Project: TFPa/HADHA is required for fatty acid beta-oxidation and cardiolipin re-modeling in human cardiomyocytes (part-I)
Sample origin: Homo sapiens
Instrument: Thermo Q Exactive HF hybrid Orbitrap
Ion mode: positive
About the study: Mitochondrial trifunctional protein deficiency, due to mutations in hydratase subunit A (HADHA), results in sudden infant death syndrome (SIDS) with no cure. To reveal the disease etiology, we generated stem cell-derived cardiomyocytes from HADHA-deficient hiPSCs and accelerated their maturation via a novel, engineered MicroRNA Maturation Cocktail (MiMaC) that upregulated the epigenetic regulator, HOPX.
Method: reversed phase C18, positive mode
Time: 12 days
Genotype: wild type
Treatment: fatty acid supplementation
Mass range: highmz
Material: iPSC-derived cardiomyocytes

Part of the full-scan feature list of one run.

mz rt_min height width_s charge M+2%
1585.2657 6.57 3.2e5 3 1 -
1271.9895 6.57 3.1e5 5 2 -
1655.2404 6.57 3.0e5 5 1 56
1615.2599 6.57 2.8e5 4 1 58
1257.9778 6.57 2.7e5 4 2 -
1622.8364 6.57 2.6e5 3 1 -
1604.3244 6.57 2.1e5 2 - -
1542.2357 6.57 2.1e5 5 - -
1604.7805 6.57 2.0e5 4 2 -
1561.2003 6.57 2.0e5 6 1 -
1246.4668 6.57 1.9e5 5 1 -
1581.7819 6.57 1.9e5 4 1 84
1681.2886 6.57 1.9e5 4 1 58
1609.2459 6.57 1.8e5 2 - -
1634.7561 6.57 1.7e5 4 - -
1611.8394 6.57 1.6e5 2 1 -
1592.7779 6.57 1.6e5 2 2 -
1615.7926 6.57 1.6e5 2 1 -
1651.8065 6.57 1.5e5 4 2 -
1582.2813 6.57 1.4e5 3 2 -
1631.3248 6.57 1.3e5 2 - -
1631.7899 6.57 1.3e5 4 1 -
1781.3780 6.57 1.2e5 5 1 54
1289.4673 6.57 1.2e5 3 - -
1644.2572 6.57 1.2e5 3 - -
1609.8080 6.57 1.1e5 3 - -
1664.3238 6.57 1.1e5 1 2 -
1679.3182 6.57 1.1e5 4 - -
1999.1120 6.57 1.1e5 2 - -
1621.7365 6.57 1.1e5 2 - -
1626.7695 6.57 9.6e4 3 - -
1247.9836 6.57 9.6e4 4 - -
1597.7105 6.57 9.1e4 5 1 -
1612.7372 6.57 9.0e4 5 1 -
1599.2235 6.57 8.3e4 2 - -
1537.1879 6.57 8.2e4 6 1 -
1633.7638 6.57 8.2e4 5 - -
1681.7804 6.57 7.7e4 5 2 -
1661.7828 6.57 7.3e4 3 - -
1263.4399 6.57 6.9e4 2 2 -
1261.9253 6.57 6.7e4 4 1 -
1669.7748 6.57 6.7e4 4 - -
1515.2164 6.57 6.7e4 2 1 -
1221.4544 6.57 6.6e4 4 2 -
1643.7922 6.57 6.6e4 4 - -
1662.2885 6.57 6.4e4 3 - -
1610.3231 6.57 6.2e4 2 - -
1988.5988 6.57 6.0e4 3 - -
1998.5852 6.57 5.9e4 3 - -
1980.0485 6.57 5.7e4 5 - -
1776.2132 6.57 5.7e4 2 - -
1227.9146 6.57 5.7e4 6 1 -
1694.7865 6.57 5.6e4 3 2 -
1690.2364 6.57 5.4e4 5 - -
1205.4965 6.57 5.2e4 3 - -
1299.9662 6.57 5.0e4 5 - -
1225.9874 6.57 5.0e4 3 2 -
1969.0512 6.57 4.9e4 4 2 -
1254.9633 6.57 4.6e4 3 2 -
1569.7753 6.57 4.5e4 1 1 -
1691.3148 6.57 4.2e4 2 - -
1680.7773 6.57 4.2e4 3 - -
1707.8031 6.57 4.1e4 4 - -
1975.0812 6.57 4.1e4 3 - -
1639.2827 6.57 2.0e5 3 2 -
1708.3111 6.57 1.5e5 5 1 -
1232.4493 6.57 8.3e4 4 2 -
1669.2715 6.57 8.2e4 3 - -
1301.4702 6.57 7.7e4 5 2 -
1602.7606 6.57 6.8e4 5 1 -
1694.2833 6.57 6.1e4 3 1 -
1663.2360 6.57 5.7e4 4 - -
1987.1054 6.57 5.3e4 3 - -
1986.5910 6.57 5.0e4 2 - -
1711.2693 6.57 4.2e4 2 - -
1699.2653 6.57 4.0e4 2 - -
1680.2975 6.58 1.0e5 4 - -
1655.7498 6.58 5.0e4 4 1 -
1253.9331 6.58 3.7e4 7 2 -
1630.3370 6.58 1.5e5 2 - -
1246.9710 6.58 1.3e5 5 - -
1609.2319 6.58 1.0e5 2 - -
1266.9442 6.58 5.0e4 2 - -
1273.9472 6.58 4.3e4 2 2 -
1454.1916 6.59 1.3e5 2 1 43
1480.2062 6.59 1.3e5 3 1 49
1244.9667 6.59 1.3e5 3 2 -
1599.3190 6.59 9.6e4 3 - -
1262.4303 6.59 8.6e4 2 - -
1300.4691 6.59 8.0e4 6 2 -
1286.9550 6.59 6.9e4 3 2 -
1228.4161 6.59 6.6e4 7 1 -
1710.2827 6.59 5.6e4 5 - -
1610.8237 6.59 5.4e4 1 - -
1637.2213 6.59 5.3e4 2 - -
1675.2402 6.59 5.0e4 1 1 -
1202.9793 6.59 4.8e4 2 2 -
1578.3132 6.59 4.4e4 2 - -
1664.2209 6.59 4.0e4 3 - -
1329.4372 6.59 3.8e4 1 2 -
